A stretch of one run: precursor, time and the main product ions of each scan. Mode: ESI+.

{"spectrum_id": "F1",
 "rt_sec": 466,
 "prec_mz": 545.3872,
 "mz": [335.189,317.179,336.194,318.179,337.191],
 "ab": [100,66,26,15,5]}

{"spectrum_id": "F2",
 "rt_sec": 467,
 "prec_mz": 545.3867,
 "mz": [317.179,335.188,336.195,318.185,353.201,362.271],
 "ab": [100,97,21,11,4,4]}

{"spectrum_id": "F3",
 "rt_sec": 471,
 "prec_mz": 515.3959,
 "mz": [223.048,231.143,112.027,331.216,350.259,387.241,350.761,167.023,131.002,313.204,149.011,405.251,295.195,224.051,239.237,332.217,191.022,388.245],
 "ab": [100,91,85,69,66,41,29,28,27,26,25,22,19,13,13,12,9,7]}

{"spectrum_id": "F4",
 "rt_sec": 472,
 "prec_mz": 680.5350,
 "mz": [353.266,350.258,231.143,350.759,354.270,112.028,223.049],
 "ab": [100,27,21,12,8,6,4]}

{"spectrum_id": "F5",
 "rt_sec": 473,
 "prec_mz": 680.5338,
 "mz": [353.266,350.257,231.143,350.759,354.270,112.028,223.049],
 "ab": [100,24,20,9,7,6,4]}

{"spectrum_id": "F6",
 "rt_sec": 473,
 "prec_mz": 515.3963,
 "mz": [223.049,350.259,231.142,331.216,112.028,313.206,387.242,167.023,350.756,332.219,149.012,405.254,131.003,232.148,224.050,295.189,239.239,314.206],
 "ab": [100,51,47,45,42,25,25,20,18,17,16,15,10,9,9,8,7,6]}

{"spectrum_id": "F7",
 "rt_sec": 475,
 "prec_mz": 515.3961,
 "mz": [223.049,231.143,112.028,331.219,313.206,350.258,387.241,149.011,131.003,405.255,167.024,349.230,406.256,351.259,350.765,388.244,224.049,113.034],
 "ab": [100,83,62,47,33,31,25,21,20,20,15,11,10,10,10,7,7,6]}

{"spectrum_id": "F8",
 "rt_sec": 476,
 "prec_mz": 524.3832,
 "mz": [241.023,405.214,403.214,407.209,208.995,461.242,404.225,243.022,166.987,423.217,406.211,313.274,387.207,402.214,365.202,189.006,347.181,479.244],
 "ab": [100,93,58,57,37,32,31,21,21,20,19,18,18,16,16,15,15,15]}

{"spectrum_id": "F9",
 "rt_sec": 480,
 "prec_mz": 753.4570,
 "mz": [184.951,186.947,313.273,202.959,182.951,405.219,181.954,423.178,314.280,425.176,188.944,420.189,204.957,200.961,421.180,625.422,365.100,387.211],
 "ab": [100,72,46,38,36,29,20,19,16,15,15,13,12,11,10,7,7,7]}

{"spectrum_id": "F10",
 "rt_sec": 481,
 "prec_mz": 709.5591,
 "mz": [353.266,379.282,380.284,354.270,184.072],
 "ab": [100,94,20,18,5]}

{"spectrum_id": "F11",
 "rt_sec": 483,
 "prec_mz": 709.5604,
 "mz": [353.266,379.281,354.269,380.285,184.072],
 "ab": [100,95,25,16,14]}

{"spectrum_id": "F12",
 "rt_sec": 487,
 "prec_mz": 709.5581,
 "mz": [379.282,353.265,380.286,354.269],
 "ab": [100,40,20,8]}

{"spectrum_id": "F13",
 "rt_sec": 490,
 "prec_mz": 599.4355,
 "mz": [337.205,319.194,338.209,355.212,320.201,339.213],
 "ab": [100,25,21,19,7,5]}

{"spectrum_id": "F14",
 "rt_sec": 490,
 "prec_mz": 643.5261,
 "mz": [643.525,344.142,339.284,187.155,259.055,205.035,362.284,99.028,401.980,641.379,296.104,362.139,95.012,367.275,341.298,179.037,121.099,385.292],
 "ab": [100,6,4,4,4,4,4,3,3,3,3,3,3,3,3,3,2,2]}

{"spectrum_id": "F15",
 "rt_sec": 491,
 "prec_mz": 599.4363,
 "mz": [337.204,319.194,355.215,338.210,339.209,320.200,356.225],
 "ab": [100,27,22,13,5,4,4]}

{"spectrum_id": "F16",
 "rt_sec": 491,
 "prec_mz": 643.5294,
 "mz": [643.526,339.303,553.006,183.999,257.095,343.199,629.440,338.202,237.093,340.293,344.163,131.000,640.307,339.179],
 "ab": [100,6,4,3,3,3,3,3,3,3,3,3,3,2]}

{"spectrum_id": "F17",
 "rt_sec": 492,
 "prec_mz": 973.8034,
 "mz": [617.510,618.514,379.280,619.517],
 "ab": [100,40,11,6]}

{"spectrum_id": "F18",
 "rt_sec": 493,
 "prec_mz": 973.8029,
 "mz": [617.510,618.516,379.285,619.515],
 "ab": [100,31,12,7]}

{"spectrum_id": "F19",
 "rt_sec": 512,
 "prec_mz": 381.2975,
 "mz": [189.005,185.010,170.995,174.989,203.019,199.024,130.998,142.998,157.015,181.052,191.000,187.005,176.984,172.992,381.299,153.019,213.044,239.060],
 "ab": [100,64,63,51,46,34,33,33,32,31,28,25,25,22,22,21,19,19]}

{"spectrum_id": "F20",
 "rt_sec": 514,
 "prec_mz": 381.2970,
 "mz": [189.006,185.012,174.991,130.999,191.002,161.007,203.020,170.993,143.002,181.052,157.016,187.004,195.068,167.035,145.015,156.978,199.022,205.018],
 "ab": [100,97,95,72,49,46,45,45,44,40,37,35,31,31,29,28,26,26]}

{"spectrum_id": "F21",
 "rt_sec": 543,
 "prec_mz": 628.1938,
 "mz": [355.069,299.063,223.063,285.010,371.098,225.044,356.072,266.999,300.065,286.013,360.025,303.022,281.054,359.032,373.080,301.057,429.083,167.057],
 "ab": [100,44,42,34,30,30,27,25,22,20,20,18,16,16,14,13,13,13]}

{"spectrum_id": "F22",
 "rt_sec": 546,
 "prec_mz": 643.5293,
 "mz": [643.526,640.917,415.222,231.027,361.281,341.307,640.421,343.304,641.406,237.130,339.301,313.273],
 "ab": [100,10,10,8,8,7,7,6,6,6,5,5]}

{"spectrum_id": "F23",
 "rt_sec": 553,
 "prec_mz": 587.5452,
 "mz": [587.546,313.271,341.303,439.338,189.037,584.268,557.997],
 "ab": [100,9,7,6,6,5,4]}

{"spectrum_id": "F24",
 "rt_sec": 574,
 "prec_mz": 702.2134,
 "mz": [355.070,299.062,223.064,356.073,359.028,300.063,225.045,184.072,285.013,357.068,371.096,429.089,360.025,266.998,281.049,339.288,167.059,361.022],
 "ab": [100,89,57,44,44,39,34,32,30,27,25,19,17,17,16,15,14,13]}

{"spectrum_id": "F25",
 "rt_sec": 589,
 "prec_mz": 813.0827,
 "mz": [184.073,389.251,621.419,505.337,291.211,447.287,737.505,157.118,679.460,186.123,115.075,563.368,175.130,644.529,506.341],
 "ab": [100,12,11,10,8,8,6,6,6,6,6,5,5,4,4]}

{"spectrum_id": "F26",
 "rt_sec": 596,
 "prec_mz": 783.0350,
 "mz": [184.072,533.330,87.047,589.357,707.458,357.071,93.061,273.220,531.304,204.089,99.078,591.372,417.255,177.122,294.307,519.440,145.085,644.532],
 "ab": [100,15,14,12,11,10,10,9,9,8,8,7,7,7,7,7,6,6]}

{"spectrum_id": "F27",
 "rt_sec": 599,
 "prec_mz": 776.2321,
 "mz": [355.070,299.065,356.071,359.026,223.063,429.091,371.103,360.028,285.006,225.045,167.052,357.067,281.051,341.023,301.063,415.039,149.040,300.059],
 "ab": [100,63,48,45,37,28,23,22,21,19,15,14,12,11,10,10,9,8]}

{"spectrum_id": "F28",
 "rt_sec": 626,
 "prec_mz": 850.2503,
 "mz": [355.071,356.067,371.096,299.059,359.033,223.063,429.094,300.062,445.120,372.104,373.086,167.056,297.087,281.048,360.032,225.064,285.009,415.029],
 "ab": [100,44,32,32,28,28,27,20,17,15,13,13,12,12,11,11,11,10]}

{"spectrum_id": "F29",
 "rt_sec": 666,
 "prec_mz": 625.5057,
 "mz": [622.029,623.035,540.007,355.087,475.987,540.997,353.953,559.025,247.929,415.966],
 "ab": [100,49,12,9,8,6,5,4,4,4]}

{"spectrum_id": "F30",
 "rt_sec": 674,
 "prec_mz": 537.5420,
 "mz": [282.280,283.283,281.299,299.304,115.965,133.976,154.030,241.210,283.033,535.491,355.167,115.107,409.168,215.874,311.329],
 "ab": [100,21,16,12,7,5,5,5,5,5,4,4,4,4,4]}

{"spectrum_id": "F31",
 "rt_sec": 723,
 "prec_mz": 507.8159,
 "mz": [363.790,381.800,318.792,336.803,426.800,453.786,408.784,354.814,397.792,316.791,406.794,415.805,379.793,471.793,489.803,382.801,343.819,262.863],
 "ab": [100,72,72,65,57,49,45,23,20,20,19,19,18,18,15,14,13,13]}

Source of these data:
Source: Homo sapiens
MS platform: maXis
Run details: material: breast milk; method: positive ESI, C18 RP-UPLC, maXis Impact, 10 uL injection; extract: methanol-water (4:1); clinical group: healthy
